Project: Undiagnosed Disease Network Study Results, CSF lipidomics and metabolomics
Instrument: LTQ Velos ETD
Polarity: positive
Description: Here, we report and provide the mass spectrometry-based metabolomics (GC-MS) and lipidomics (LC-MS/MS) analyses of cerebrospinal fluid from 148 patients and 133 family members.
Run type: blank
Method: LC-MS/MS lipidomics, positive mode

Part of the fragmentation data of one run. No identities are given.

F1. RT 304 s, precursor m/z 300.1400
mzs = [284.018, 283.171, 282.165, 272.256, 254.218, 253.107, 240.833, 203.088, 168.056, 158.151]
intensities = [140, 999, 707, 102, 188, 232, 222, 99, 184, 164]

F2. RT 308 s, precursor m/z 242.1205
mzs = [225.141, 224.260, 210.065, 206.107, 186.107, 182.016, 112.968, 110.094, 105.955, 69.084]
intensities = [464, 999, 83, 125, 80, 210, 82, 79, 42, 71]

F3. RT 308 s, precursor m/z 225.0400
mzs = [211.008, 209.029, 166.957, 165.054, 164.929, 105.033]
intensities = [196, 999, 363, 88, 49, 44]

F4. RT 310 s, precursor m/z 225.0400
mzs = [210.943, 208.965, 207.092, 183.062, 179.066, 165.003, 155.074, 149.053, 124.053, 123.020]
intensities = [154, 999, 523, 82, 61, 68, 50, 42, 70, 62]

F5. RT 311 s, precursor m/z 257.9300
mzs = [241.037, 240.135, 239.059, 235.024, 230.241, 216.933, 214.751, 187.197, 186.015, 169.097]
intensities = [999, 481, 134, 94, 117, 122, 91, 78, 87, 142]

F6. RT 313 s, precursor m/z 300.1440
mzs = [284.181, 283.148, 282.317, 272.208, 265.267, 241.132, 240.091, 224.800, 200.186, 104.043]
intensities = [313, 999, 445, 186, 94, 143, 77, 71, 64, 104]

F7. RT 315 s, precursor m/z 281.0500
mzs = [264.264, 263.183, 245.183, 239.247, 221.054, 207.129, 205.230, 169.024, 136.987, 95.067]
intensities = [68, 999, 222, 71, 224, 360, 143, 80, 65, 73]

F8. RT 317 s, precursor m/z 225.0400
mzs = [211.008, 209.029, 166.957]
intensities = [172, 999, 124]

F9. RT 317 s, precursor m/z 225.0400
mzs = [210.970, 208.970, 207.067, 179.196, 164.960]
intensities = [170, 999, 169, 56, 64]

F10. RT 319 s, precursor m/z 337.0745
mzs = [320.238, 319.250, 309.311, 301.367, 277.146, 249.197, 237.154, 222.999, 191.039, 114.934]
intensities = [165, 999, 75, 222, 177, 126, 95, 117, 79, 80]

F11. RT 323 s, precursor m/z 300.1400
mzs = [284.053, 283.288, 282.235, 259.100, 255.186, 254.243, 240.954, 240.157, 168.067, 140.018]
intensities = [166, 999, 645, 115, 136, 128, 133, 187, 167, 107]

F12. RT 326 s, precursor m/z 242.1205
mzs = [225.123, 224.170, 207.133, 206.217, 200.074, 184.211, 182.111, 170.051, 166.082, 113.071]
intensities = [884, 999, 222, 345, 747, 282, 734, 212, 233, 228]
